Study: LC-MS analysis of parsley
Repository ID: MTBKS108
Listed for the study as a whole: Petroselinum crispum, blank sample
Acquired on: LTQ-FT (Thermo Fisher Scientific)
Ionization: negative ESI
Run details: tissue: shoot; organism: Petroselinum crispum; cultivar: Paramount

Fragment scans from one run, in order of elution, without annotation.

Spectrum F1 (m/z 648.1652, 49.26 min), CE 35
587.2880, 84 | 588.3154, 100 | 605.2685, 35 | 606.2419, 40 | 629.3300, 5

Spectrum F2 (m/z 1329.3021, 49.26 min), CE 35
1287.0618, 100

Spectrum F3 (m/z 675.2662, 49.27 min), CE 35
599.3620, 55 | 643.3096, 100

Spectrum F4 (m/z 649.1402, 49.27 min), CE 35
474.3358, 3 | 547.2291, 4 | 588.1044, 7 | 589.4969, 19 | 590.3099, 62 | 591.2862, 15 | 605.2024, 7 | 606.5457, 18 | 607.2991, 100 | 608.2853, 29 | 609.2047, 10 | 632.3867, 11 | 633.3033, 20

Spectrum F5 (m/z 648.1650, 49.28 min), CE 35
587.2534, 34 | 588.2181, 100 | 605.2449, 17 | 606.2385, 43 | 629.4462, 3

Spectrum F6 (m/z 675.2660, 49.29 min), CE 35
599.3874, 52 | 643.3238, 100 | 657.3555, 3

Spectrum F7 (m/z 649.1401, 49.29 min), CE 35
447.0544, 4 | 474.4414, 4 | 475.5225, 4 | 519.9392, 4 | 527.3491, 4 | 547.2853, 3 | 563.3719, 4 | 579.3936, 6 | 588.5855, 18 | 589.3320, 16 | 590.2980, 77 | 591.2679, 37 | 605.0721, 10 | 606.2714, 9 | 607.2253, 100 | 608.2332, 41 | 609.2289, 24 | 614.7713, 4 | 615.4813, 10 | 621.2036, 6 | 629.3321, 4 | 632.3980, 7 | 633.3649, 30

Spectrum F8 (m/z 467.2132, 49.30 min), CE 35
291.3216, 4 | 305.2793, 66 | 381.4276, 4 | 421.2183, 100 | 423.2588, 31 | 449.2092, 4

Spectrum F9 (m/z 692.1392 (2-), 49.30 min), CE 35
335.1983, 19 | 599.3326, 8 | 600.3276, 7 | 615.1898, 3 | 616.2173, 4 | 631.2686, 100 | 632.3243, 60 | 641.2933, 3 | 647.1187, 5 | 648.2838, 10 | 659.3939, 32 | 660.3760, 16 | 673.3676, 24 | 674.3017, 17

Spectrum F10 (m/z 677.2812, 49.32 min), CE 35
520.2993, 9 | 585.3575, 16 | 600.3755, 7 | 601.4149, 11 | 617.3818, 78 | 627.4031, 12 | 644.4646, 22 | 645.4418, 100 | 659.3255, 29

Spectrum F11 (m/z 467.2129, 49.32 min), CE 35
305.2339, 28 | 421.3240, 100 | 423.2923, 12 | 449.2741, 3

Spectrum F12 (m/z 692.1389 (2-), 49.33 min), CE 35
273.1470, 3 | 335.1461, 14 | 555.3502, 4 | 599.3010, 9 | 600.3903, 7 | 615.1756, 7 | 616.3803, 5 | 631.2699, 100 | 632.3758, 61 | 641.4001, 3 | 642.4151, 3 | 647.2126, 11 | 648.1891, 10 | 659.2750, 26 | 660.3317, 17 | 673.3108, 25 | 674.2950, 13

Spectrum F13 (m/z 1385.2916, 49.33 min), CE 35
821.6223, 99 | 1251.6389, 100

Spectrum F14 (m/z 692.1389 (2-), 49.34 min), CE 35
335.2589, 12 | 336.2790, 6 | 517.3777, 16 | 600.1581, 14 | 605.4319, 5 | 616.3735, 12 | 631.6368, 14 | 632.3691, 100 | 633.3749, 10 | 642.2599, 6 | 647.3967, 11 | 648.2740, 48 | 649.1323, 15 | 660.2862, 44 | 674.3445, 25 | 675.4348, 4 | 735.0321, 24

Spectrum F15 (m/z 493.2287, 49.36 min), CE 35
349.2776, 5 | 447.3264, 100

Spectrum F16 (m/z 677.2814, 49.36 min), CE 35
514.2815, 4 | 522.6703, 6 | 531.4377, 7 | 541.2349, 5 | 557.5836, 7 | 585.5949, 12 | 600.3184, 23 | 601.5037, 9 | 617.2177, 19 | 627.4186, 8 | 631.3337, 4 | 644.3489, 30 | 645.5090, 100 | 659.3435, 29

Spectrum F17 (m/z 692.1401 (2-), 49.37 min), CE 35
273.0850, 5 | 335.1355, 10 | 336.2075, 4 | 423.2947, 4 | 499.4924, 4 | 517.4107, 8 | 535.2162, 3 | 556.3139, 4 | 588.2374, 3 | 599.7757, 4 | 600.3909, 8 | 605.3206, 7 | 616.4406, 5 | 631.8373, 39 | 632.4457, 100 | 633.3016, 8 | 647.7343, 21 | 648.3588, 55 | 648.9985, 15 | 660.2479, 36 | 661.5134, 3 | 674.2841, 34 | 675.2913, 14 | 734.3867, 3 | 735.1138, 37

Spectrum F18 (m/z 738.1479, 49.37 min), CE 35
561.4985, 4 | 635.6240, 4 | 648.1546, 18 | 649.2241, 22 | 650.2679, 100 | 693.8779, 8

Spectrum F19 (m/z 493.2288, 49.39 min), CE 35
447.2933, 100 | 474.3474, 4

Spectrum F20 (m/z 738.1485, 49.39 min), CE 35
593.4606, 4 | 648.3221, 15 | 649.5386, 24 | 650.2595, 100 | 694.1302, 9

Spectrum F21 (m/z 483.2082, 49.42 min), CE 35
174.9773, 4 | 175.9981, 6 | 177.1703, 7 | 232.2689, 4 | 293.1230, 32 | 295.1003, 12 | 298.9173, 4 | 302.2468, 6 | 305.1630, 4 | 306.0228, 14 | 333.2221, 6 | 338.2070, 4 | 343.2892, 5 | 358.2189, 6 | 375.2670, 4 | 376.2935, 8 | 376.9166, 4 | 404.2728, 3 | 411.3232, 4 | 419.1633, 9 | 420.2905, 3 | 422.8135, 13 | 425.2292, 7 | 436.3459, 6 | 437.0320, 52 | 438.2928, 17 | 439.4113, 12 | 447.3882, 100 | 464.3384, 20

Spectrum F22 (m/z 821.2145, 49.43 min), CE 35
777.2521, 100

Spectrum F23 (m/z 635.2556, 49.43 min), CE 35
284.0862, 21 | 299.1644, 100 | 341.1514, 4 | 473.1501, 3 | 491.3820, 40 | 533.4006, 25 | 573.3286, 5 | 575.3493, 18 | 593.2331, 22

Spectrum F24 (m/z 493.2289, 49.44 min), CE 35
146.0386, 20 | 163.1326, 37 | 174.9032, 11 | 177.1343, 23 | 187.0920, 7 | 193.1598, 15 | 195.0452, 11 | 255.1706, 14 | 280.2786, 6 | 293.0216, 12 | 301.2546, 94 | 303.3251, 15 | 304.1475, 11 | 313.3042, 6 | 316.1737, 11 | 323.3004, 18 | 349.0489, 65 | 373.0126, 12 | 407.2191, 20 | 419.2510, 54 | 431.5029, 25 | 432.2129, 44 | 435.4712, 13 | 436.3476, 10 | 447.3997, 56 | 448.3591, 19 | 450.2309, 90 | 461.2670, 7 | 462.3637, 11 | 465.2805, 7 | 475.4268, 100 | 476.1627, 94 | 478.2608, 28 | 479.5245, 24

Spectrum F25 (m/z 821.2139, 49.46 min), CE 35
776.7752, 10 | 777.3778, 100

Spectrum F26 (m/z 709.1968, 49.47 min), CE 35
239.8987, 9 | 367.2920, 11 | 417.1520, 15 | 457.3652, 5 | 487.6659, 20 | 529.4705, 20 | 532.3308, 9 | 533.1934, 100 | 536.2651, 17 | 547.1959, 22 | 548.1567, 16 | 576.2419, 26 | 619.4540, 17 | 620.7173, 11 | 647.2383, 23 | 649.4715, 21 | 688.9865, 7 | 690.4612, 32 | 691.3729, 28

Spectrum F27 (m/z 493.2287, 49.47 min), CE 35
161.8691, 11 | 164.1032, 10 | 212.0580, 8 | 213.1286, 9 | 255.1575, 6 | 283.2388, 12 | 297.2711, 100 | 301.2509, 49 | 327.0526, 35 | 332.2886, 13 | 349.2808, 7 | 392.4020, 28 | 406.3581, 6 | 413.9955, 22 | 418.2871, 30 | 420.3334, 9 | 439.0517, 30 | 443.1357, 35 | 447.3164, 81 | 448.2520, 76 | 449.1505, 25 | 450.3721, 98 | 451.3846, 15 | 462.2737, 41 | 472.8744, 32 | 475.5365, 98 | 476.3759, 61 | 480.7173, 26

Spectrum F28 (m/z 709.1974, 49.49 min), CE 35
241.2056, 3 | 259.2000, 15 | 418.2305, 4 | 533.4992, 100 | 547.0667, 8 | 547.6910, 7 | 577.4393, 7 | 631.5181, 3 | 665.3192, 4 | 666.3669, 3 | 677.2176, 3 | 690.0214, 9 | 691.5574, 22

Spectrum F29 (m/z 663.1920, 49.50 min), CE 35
545.2715, 16 | 563.2568, 4 | 619.3067, 100 | 645.3194, 28

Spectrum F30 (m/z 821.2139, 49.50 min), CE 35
777.2772, 100

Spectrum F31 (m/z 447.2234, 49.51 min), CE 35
158.9723, 4 | 161.0135, 40 | 315.1692, 100

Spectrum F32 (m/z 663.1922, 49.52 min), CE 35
545.2770, 12 | 563.3226, 7 | 601.0670, 4 | 619.2905, 100 | 645.2768, 38

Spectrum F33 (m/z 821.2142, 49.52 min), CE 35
777.2629, 100 | 778.2692, 10

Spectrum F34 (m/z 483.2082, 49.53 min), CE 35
275.3217, 4 | 293.3078, 4 | 335.3271, 7 | 340.0803, 5 | 343.2345, 4 | 361.1934, 5 | 395.0759, 4 | 397.0319, 10 | 437.0616, 6 | 439.3025, 9 | 447.2693, 100 | 455.4206, 12 | 464.4878, 18 | 465.2407, 4

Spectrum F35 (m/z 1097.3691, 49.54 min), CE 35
920.6770, 8 | 921.5232, 100 | 1079.5657, 4

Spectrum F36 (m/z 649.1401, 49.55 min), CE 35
472.6918, 9 | 473.3958, 19 | 526.2405, 5 | 541.2292, 6 | 547.3209, 4 | 569.4090, 3 | 587.2397, 21 | 588.2328, 85 | 589.2302, 100 | 604.1232, 5 | 605.2556, 33 | 606.2360, 46 | 607.2790, 64 | 612.6534, 5 | 613.3361, 8 | 630.3499, 26 | 631.3735, 31

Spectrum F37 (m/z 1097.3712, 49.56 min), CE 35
919.4707, 4 | 921.5459, 100 | 935.2280, 7 | 1035.7029, 4 | 1053.5798, 4 | 1079.6786, 7

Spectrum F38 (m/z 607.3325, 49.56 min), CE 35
269.0407, 97 | 270.0845, 72 | 271.1452, 60 | 272.0663, 5 | 311.1091, 4 | 443.2146, 4 | 445.3089, 10 | 457.2920, 5 | 473.2283, 13 | 474.2125, 19 | 475.3281, 47 | 476.2708, 8 | 546.2188, 14 | 547.2573, 53 | 562.9414, 4 | 564.3121, 13 | 565.2424, 100 | 566.2844, 10

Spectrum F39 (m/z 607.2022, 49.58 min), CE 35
269.0767, 100 | 270.0894, 99 | 271.1716, 18 | 312.1418, 4 | 443.2913, 4 | 444.1765, 11 | 456.3132, 3 | 473.3172, 16 | 474.2281, 48 | 475.2988, 11 | 545.4779, 8 | 546.3045, 44 | 547.3508, 17 | 563.1486, 6 | 564.2408, 75 | 565.3199, 33

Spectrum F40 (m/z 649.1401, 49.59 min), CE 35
473.4085, 7 | 523.3255, 3 | 586.5408, 4 | 587.4039, 16 | 588.2823, 100 | 589.2475, 41 | 604.6766, 8 | 605.3150, 64 | 606.2661, 98 | 607.2350, 31 | 613.3478, 6 | 630.2075, 17 | 631.3624, 17
